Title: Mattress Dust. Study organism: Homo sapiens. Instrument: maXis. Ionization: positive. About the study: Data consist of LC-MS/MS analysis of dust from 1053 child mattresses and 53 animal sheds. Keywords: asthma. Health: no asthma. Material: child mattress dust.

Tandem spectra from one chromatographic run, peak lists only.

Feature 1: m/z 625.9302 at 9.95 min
133.087 | 100; 144.077 | 40; 166.089 | 46; 177.112 | 79; 188.103 | 34; 283.265 | 38; 311.293 | 59; 333.190 | 44; 377.211 | 58; 421.240 | 37

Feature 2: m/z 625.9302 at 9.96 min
133.085 | 99; 144.076 | 76; 166.090 | 53; 177.111 | 100; 221.136 | 33; 283.262 | 34; 311.293 | 57; 333.186 | 39; 377.214 | 30; 421.242 | 28

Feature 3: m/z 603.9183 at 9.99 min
133.086 | 100; 144.077 | 82; 166.088 | 67; 177.112 | 60; 188.102 | 32; 221.139 | 43; 333.190 | 39; 377.212 | 50; 421.240 | 25; 569.307 | 27

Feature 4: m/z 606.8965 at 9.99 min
133.085 | 9; 144.076 | 7; 166.088 | 9; 177.112 | 6; 283.260 | 5; 377.214 | 6; 421.241 | 4; 603.443 | 43; 604.446 | 64; 606.897 | 100

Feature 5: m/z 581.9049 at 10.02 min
102.068 | 16; 133.087 | 52; 144.076 | 31; 166.090 | 33; 177.112 | 48; 283.263 | 100; 284.265 | 22; 333.190 | 19; 377.214 | 18; 421.239 | 23

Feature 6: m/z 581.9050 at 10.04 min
133.087 | 50; 144.076 | 22; 166.090 | 36; 177.113 | 50; 188.101 | 21; 283.264 | 100; 289.159 | 15; 311.294 | 38; 333.191 | 15; 377.219 | 33

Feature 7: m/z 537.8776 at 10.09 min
133.086 | 100; 144.077 | 68; 166.089 | 40; 177.111 | 77; 188.104 | 40; 221.141 | 43; 283.265 | 54; 333.191 | 39; 377.214 | 52; 525.289 | 49

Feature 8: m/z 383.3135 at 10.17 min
368.385 | 2; 383.314 | 100

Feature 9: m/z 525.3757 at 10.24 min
171.139 | 8; 177.113 | 5; 283.267 | 4; 525.375 | 100

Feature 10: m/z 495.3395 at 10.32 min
387.274 | 5; 443.301 | 3; 487.321 | 4; 495.339 | 100

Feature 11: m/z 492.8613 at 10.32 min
173.154 | 100; 371.248 | 98

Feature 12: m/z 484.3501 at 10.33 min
173.154 | 79; 311.216 | 50; 371.239 | 57; 387.266 | 100; 429.289 | 38; 481.259 | 40; 481.355 | 50; 482.350 | 49

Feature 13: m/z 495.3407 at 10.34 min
117.091 | 2; 173.158 | 2; 381.273 | 2; 495.340 | 100

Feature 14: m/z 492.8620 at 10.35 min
117.093 | 76; 173.155 | 100; 331.199 | 68

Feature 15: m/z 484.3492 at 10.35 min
115.112 | 71; 173.155 | 100; 369.260 | 59; 387.274 | 52; 427.305 | 84; 445.311 | 89

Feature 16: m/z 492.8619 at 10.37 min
173.154 | 100

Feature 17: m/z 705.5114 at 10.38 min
705.426 | 2; 705.512 | 100

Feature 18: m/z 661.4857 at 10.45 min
309.284 | 3; 661.487 | 100

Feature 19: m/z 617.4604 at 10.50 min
617.461 | 100

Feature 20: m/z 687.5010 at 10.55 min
687.502 | 100

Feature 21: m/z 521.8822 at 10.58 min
115.111 | 40; 173.155 | 100; 389.250 | 31; 390.258 | 27; 447.292 | 26

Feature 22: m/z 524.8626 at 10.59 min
115.115 | 2; 133.088 | 3; 173.153 | 9; 371.243 | 2; 389.255 | 2; 505.341 | 2; 507.424 | 2; 524.863 | 100

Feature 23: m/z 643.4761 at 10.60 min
643.477 | 100

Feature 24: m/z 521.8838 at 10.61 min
115.112 | 29; 117.094 | 50; 173.154 | 100; 175.133 | 28; 369.263 | 23; 371.238 | 35; 387.279 | 25; 429.284 | 26; 447.290 | 23; 487.320 | 24

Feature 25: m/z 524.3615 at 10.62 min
173.153 | 2; 255.159 | 1; 311.218 | 2; 369.259 | 1; 371.245 | 1; 387.268 | 1; 427.296 | 1; 447.300 | 1; 505.325 | 1; 524.361 | 100

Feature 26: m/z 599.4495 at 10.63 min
177.114 | 1; 599.450 | 100

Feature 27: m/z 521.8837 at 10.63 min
115.112 | 44; 117.091 | 35; 173.153 | 100; 231.194 | 33; 369.264 | 29; 371.245 | 25; 387.270 | 29; 445.326 | 31; 485.347 | 24; 487.321 | 31

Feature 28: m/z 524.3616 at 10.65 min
115.109 | 1; 117.090 | 1; 173.153 | 3; 389.250 | 1; 429.280 | 1; 524.361 | 100

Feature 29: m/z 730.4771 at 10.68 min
144.076 | 5; 166.090 | 11; 177.113 | 4; 210.116 | 5; 333.191 | 4; 375.201 | 3; 377.215 | 3; 543.397 | 3; 728.476 | 3; 730.476 | 100

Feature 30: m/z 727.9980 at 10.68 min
102.068 | 23; 133.087 | 100; 144.076 | 63; 166.092 | 52; 177.113 | 59; 188.101 | 33; 210.113 | 21; 333.187 | 23; 377.214 | 21; 378.221 | 24

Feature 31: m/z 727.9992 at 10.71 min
133.087 | 100; 144.077 | 92; 166.087 | 33; 177.114 | 41; 188.104 | 28; 221.138 | 37; 377.214 | 29; 419.226 | 37

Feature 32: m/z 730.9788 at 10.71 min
144.075 | 15; 177.112 | 4; 199.095 | 5; 232.126 | 5; 728.997 | 8; 730.977 | 100

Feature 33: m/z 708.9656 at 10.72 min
133.086 | 7; 144.077 | 7; 166.089 | 4; 177.114 | 5; 188.104 | 5; 210.120 | 2; 333.188 | 3; 377.214 | 4; 421.242 | 3; 708.965 | 100

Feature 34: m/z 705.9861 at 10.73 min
133.085 | 100; 166.090 | 72; 177.112 | 47; 188.102 | 49; 221.135 | 27; 232.127 | 25; 333.187 | 26; 377.212 | 27; 421.236 | 24; 499.359 | 23

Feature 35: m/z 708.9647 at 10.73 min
133.088 | 7; 144.077 | 8; 166.090 | 10; 177.112 | 9; 188.101 | 4; 210.116 | 5; 333.190 | 3; 377.213 | 3; 422.239 | 3; 708.965 | 100

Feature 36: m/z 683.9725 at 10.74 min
133.086 | 100; 144.077 | 71; 166.090 | 64; 177.112 | 96; 178.116 | 29; 188.102 | 34; 333.187 | 28; 377.217 | 25; 385.368 | 26; 421.240 | 39

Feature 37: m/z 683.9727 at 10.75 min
124.082 | 27; 133.086 | 92; 144.077 | 99; 166.088 | 43; 177.113 | 100; 188.104 | 48; 221.138 | 30; 333.192 | 26; 377.211 | 41; 421.239 | 28

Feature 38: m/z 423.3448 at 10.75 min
380.388 | 24; 381.394 | 4; 423.344 | 100

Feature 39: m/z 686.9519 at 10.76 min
133.085 | 5; 144.077 | 5; 166.090 | 10; 177.110 | 5; 188.102 | 3; 221.139 | 3; 333.186 | 4; 375.191 | 3; 377.220 | 7; 686.952 | 100

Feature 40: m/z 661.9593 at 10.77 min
133.085 | 100; 144.076 | 51; 166.090 | 43; 177.113 | 75; 188.104 | 32; 210.118 | 21; 221.140 | 29; 333.187 | 20; 377.212 | 32; 421.244 | 24

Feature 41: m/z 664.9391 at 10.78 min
133.086 | 6; 144.077 | 3; 166.090 | 4; 177.113 | 4; 333.191 | 3; 375.203 | 2; 377.217 | 2; 421.242 | 2; 501.334 | 2; 664.938 | 100

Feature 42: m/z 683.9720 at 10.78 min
133.085 | 66; 144.076 | 100; 166.088 | 95; 177.112 | 74; 188.103 | 73; 197.222 | 78; 377.214 | 61; 385.360 | 58; 421.235 | 69; 613.351 | 53

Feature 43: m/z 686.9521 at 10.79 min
144.078 | 22; 177.112 | 8; 188.105 | 8; 642.924 | 12; 686.952 | 100

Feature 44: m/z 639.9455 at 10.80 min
133.086 | 100; 144.076 | 83; 166.091 | 35; 177.112 | 82; 188.103 | 28; 221.137 | 35; 333.188 | 26; 377.214 | 48; 419.223 | 27; 613.335 | 21

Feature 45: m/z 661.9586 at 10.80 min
133.086 | 98; 144.076 | 96; 166.090 | 57; 177.113 | 100; 210.116 | 43; 221.137 | 28; 333.190 | 27; 377.218 | 34; 485.349 | 39; 659.469 | 98

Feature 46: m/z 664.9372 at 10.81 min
133.086 | 8; 144.076 | 4; 166.088 | 7; 177.110 | 3; 188.100 | 3; 333.188 | 5; 377.223 | 5; 421.243 | 5; 569.317 | 4; 664.938 | 100

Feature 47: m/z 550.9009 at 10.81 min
115.111 | 31; 117.089 | 45; 173.153 | 100; 369.263 | 45; 427.294 | 32; 447.291 | 32

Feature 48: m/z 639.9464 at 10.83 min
117.094 | 17; 133.086 | 100; 144.077 | 91; 166.089 | 28; 177.112 | 65; 188.101 | 18; 265.163 | 17; 333.188 | 21; 377.212 | 26; 421.241 | 25

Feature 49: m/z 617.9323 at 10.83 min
133.087 | 100; 144.077 | 61; 166.089 | 35; 177.113 | 99; 210.116 | 29; 221.137 | 25; 419.223 | 24; 421.243 | 31; 613.335 | 32; 615.441 | 89

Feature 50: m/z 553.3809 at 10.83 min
173.154 | 4; 369.258 | 1; 371.242 | 2; 429.285 | 3; 430.283 | 2; 446.311 | 2; 553.381 | 100

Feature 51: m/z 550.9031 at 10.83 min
115.112 | 41; 117.091 | 33; 173.154 | 100; 174.153 | 39; 175.131 | 46; 231.196 | 46; 371.242 | 43; 387.272 | 40; 427.308 | 33; 505.343 | 34

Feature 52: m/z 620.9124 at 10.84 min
133.086 | 6; 144.076 | 6; 166.090 | 6; 177.112 | 8; 188.101 | 3; 333.189 | 3; 377.217 | 2; 421.241 | 2; 441.322 | 3; 620.911 | 100

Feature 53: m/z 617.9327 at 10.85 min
133.086 | 100; 144.076 | 75; 166.090 | 55; 177.112 | 97; 188.104 | 32; 210.113 | 32; 221.137 | 24; 289.163 | 27; 377.215 | 41; 615.444 | 61

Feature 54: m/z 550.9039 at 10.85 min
115.110 | 29; 117.091 | 39; 173.154 | 100; 175.131 | 15; 311.218 | 25; 312.223 | 15; 369.258 | 18; 371.240 | 18; 505.338 | 20; 543.389 | 17

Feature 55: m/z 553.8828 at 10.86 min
173.153 | 5; 185.133 | 2; 231.191 | 2; 371.237 | 1; 372.247 | 1; 387.276 | 2; 427.305 | 2; 429.281 | 1; 445.320 | 1; 553.883 | 100

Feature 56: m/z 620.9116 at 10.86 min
133.085 | 7; 144.076 | 12; 166.090 | 4; 177.112 | 4; 188.102 | 5; 221.136 | 4; 377.213 | 7; 419.216 | 3; 421.238 | 4; 620.912 | 100

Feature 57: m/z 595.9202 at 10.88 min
133.086 | 100; 144.076 | 95; 166.088 | 41; 177.112 | 83; 188.100 | 41; 221.138 | 41; 333.190 | 30; 377.211 | 35; 413.292 | 29; 421.242 | 39

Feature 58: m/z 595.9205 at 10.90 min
117.091 | 30; 133.086 | 95; 144.077 | 60; 177.110 | 96; 221.141 | 55; 333.185 | 50; 334.192 | 40; 377.217 | 100; 421.241 | 35; 569.321 | 28

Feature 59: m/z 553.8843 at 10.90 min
115.110 | 3; 173.154 | 4; 236.128 | 5; 311.226 | 3; 553.884 | 100

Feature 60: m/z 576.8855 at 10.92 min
133.087 | 5; 144.078 | 9; 166.089 | 4; 177.112 | 4; 221.137 | 5; 375.193 | 3; 377.215 | 3; 419.219 | 3; 421.230 | 3; 576.886 | 100
